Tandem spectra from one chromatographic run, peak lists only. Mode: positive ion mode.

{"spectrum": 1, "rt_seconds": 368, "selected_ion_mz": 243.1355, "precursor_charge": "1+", "moz": [81.0703, 95.0863, 105.0705, 109.1017, 121.1020, 131.0860, 145.1013, 159.1171, 187.1118, 187.1484, 243.1361], "abundance": [3, 3, 4, 3, 3, 5, 4, 6, 3, 4, 100]}

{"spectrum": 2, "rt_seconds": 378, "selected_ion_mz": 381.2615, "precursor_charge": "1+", "moz": [57.0125, 57.0705, 83.0864, 95.0865, 107.0862, 123.1168, 137.0577, 191.0679, 196.8954, 335.2177, 345.2787, 381.2632], "abundance": [5, 5, 7, 7, 5, 8, 7, 10, 6, 10, 8, 100]}

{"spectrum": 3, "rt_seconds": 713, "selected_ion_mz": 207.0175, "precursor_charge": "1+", "moz": [115.9643, 116.9721, 133.9747, 156.9907, 165.9910, 184.0016], "abundance": [100, 7, 51, 7, 7, 13]}

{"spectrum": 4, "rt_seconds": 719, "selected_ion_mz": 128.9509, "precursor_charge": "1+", "moz": [59.9311, 69.9342, 76.0023, 77.0019, 85.0075, 86.0070, 87.9567, 94.0127, 95.0124, 97.0160, 111.9689, 118.9677, 120.9660, 122.0196], "abundance": [20, 2, 2, 5, 100, 48, 4, 10, 5, 5, 13, 21, 2, 50]}

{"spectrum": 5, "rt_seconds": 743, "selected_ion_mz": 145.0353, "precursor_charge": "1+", "moz": [62.9298, 97.0081, 104.0089, 121.9665, 122.0196, 145.0355], "abundance": [4, 10, 2, 21, 100, 3]}

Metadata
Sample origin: Homo sapiens
Acquired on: Q Exactive
Run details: clinical group: healthy; material: cerebrospinal fluid; extract: methanol-water (4:1); method: C18 reverse phase, positive mode, Q Exactive
Dataset: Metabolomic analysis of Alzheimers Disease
